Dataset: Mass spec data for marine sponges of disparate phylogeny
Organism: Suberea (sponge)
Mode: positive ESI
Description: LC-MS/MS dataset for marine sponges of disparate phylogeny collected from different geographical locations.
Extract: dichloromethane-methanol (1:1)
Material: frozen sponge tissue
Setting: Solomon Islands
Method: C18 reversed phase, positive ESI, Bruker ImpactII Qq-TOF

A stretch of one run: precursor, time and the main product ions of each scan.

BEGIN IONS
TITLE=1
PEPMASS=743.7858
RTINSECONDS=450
143.0456 22
171.0680 16
172.0754 17
222.9995 16
224.9968 16
226.9574 13
228.9550 12
238.9937 13
250.9944 22
252.9920 20
262.8706 13
264.8680 35
266.8666 11
278.8659 25
280.8631 54
282.8614 23
289.8800 10
291.8798 21
303.9148 11
317.8589 13
317.9124 14
319.9099 31
321.9079 13
331.9109 12
335.9980 12
344.8705 14
386.8971 22
388.8961 43
390.9282 40
392.9266 100
393.9307 11
394.9245 40
404.9080 12
406.9064 25
408.9066 10
479.9223 14
END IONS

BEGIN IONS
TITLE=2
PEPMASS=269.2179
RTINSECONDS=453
91.0553 4
95.0858 4
96.0561 9
124.0870 28
145.1014 4
167.0928 100
168.0949 7
269.2168 17
END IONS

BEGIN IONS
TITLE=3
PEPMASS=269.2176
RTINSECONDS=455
96.0557 7
124.0867 26
167.0928 100
168.0946 7
269.2174 12
END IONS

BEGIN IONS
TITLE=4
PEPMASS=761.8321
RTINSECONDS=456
70.0653 2
74.0237 4
74.0609 3
102.0550 16
116.0705 3
167.0923 2
224.9975 2
242.9711 3
252.9912 2
276.8860 5
278.8835 12
280.8819 6
292.8807 16
293.8821 4
294.8785 100
295.8824 12
296.8765 92
297.8800 9
319.9088 2
374.9336 11
376.9318 23
377.9353 3
378.9308 8
390.9460 2
392.9276 6
394.9248 5
420.9377 2
422.9367 5
759.8347 20
761.8315 29
END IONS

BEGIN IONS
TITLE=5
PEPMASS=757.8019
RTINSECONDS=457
102.0549 4
240.9728 2
276.8858 3
278.8838 4
292.8803 44
293.8834 4
294.8783 100
295.8819 8
296.8763 37
297.8790 3
319.9088 2
374.9329 4
376.9312 5
390.9290 3
392.9268 7
394.9244 3
END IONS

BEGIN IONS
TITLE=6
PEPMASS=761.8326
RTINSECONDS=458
70.0655 2
74.0238 3
74.0604 3
84.0447 2
102.0550 17
116.0699 4
124.0868 2
167.0929 4
224.9970 2
242.9716 4
252.9927 2
276.8872 4
278.8846 13
280.8821 5
292.8813 20
293.8852 3
294.8792 100
295.8821 13
296.8772 87
297.8806 7
321.8924 3
333.8943 2
374.9348 10
376.9326 24
377.9372 2
378.9304 9
392.9279 6
394.9265 7
420.9379 3
422.9378 6
424.9348 2
759.8359 29
761.8322 39
END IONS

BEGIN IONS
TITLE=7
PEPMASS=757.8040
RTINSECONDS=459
102.0552 4
116.0712 2
120.0813 3
240.9750 3
276.8867 4
278.8839 5
292.8810 47
293.8837 5
294.8790 100
295.8831 9
296.8773 38
297.8808 3
321.8926 2
374.9350 5
376.9323 5
390.9324 3
392.9272 7
394.9269 2
END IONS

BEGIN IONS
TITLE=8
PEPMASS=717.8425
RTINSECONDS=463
218.1044 3
224.9906 3
226.9888 3
242.9702 4
276.8846 3
278.8827 8
280.8816 3
292.8799 23
294.8781 59
295.8814 4
296.8760 25
318.9157 3
321.8872 3
347.8701 3
350.9691 4
352.9671 10
354.9678 3
376.9490 8
378.9467 20
380.9458 7
714.8461 4
715.8409 75
717.8389 100
END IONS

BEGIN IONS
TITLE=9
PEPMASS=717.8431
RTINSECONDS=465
218.1044 3
226.9897 3
276.8849 4
278.8831 7
280.8814 4
292.8799 24
294.8782 53
295.8819 5
296.8761 25
318.9150 3
350.9700 5
352.9679 9
354.9651 4
376.9488 6
378.9468 18
380.9452 7
714.8464 3
715.8419 68
717.8389 100
END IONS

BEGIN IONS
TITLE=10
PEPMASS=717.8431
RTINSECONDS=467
218.1042 3
224.9908 3
226.9886 3
276.8856 3
278.8847 7
280.8813 3
292.8811 22
293.8849 2
294.8789 54
295.8835 5
296.8768 21
318.9151 3
321.8906 2
347.8688 2
350.9706 3
352.9686 9
354.9668 3
376.9495 6
378.9474 17
380.9458 6
714.8478 3
715.8433 69
717.8411 100
END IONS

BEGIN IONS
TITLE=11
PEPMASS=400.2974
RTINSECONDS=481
95.0604 10
164.1439 4
188.1177 6
306.2422 6
318.2425 5
400.2957 100
END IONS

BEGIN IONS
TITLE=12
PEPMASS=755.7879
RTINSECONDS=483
74.0235 3
100.0390 4
200.9533 3
276.8851 3
278.8841 3
291.8792 4
292.8809 45
293.8839 4
294.8788 100
295.8815 8
296.8769 37
297.8800 3
314.9028 3
323.8870 4
335.8677 3
347.8680 3
418.9233 27
420.9213 18
422.9207 3
END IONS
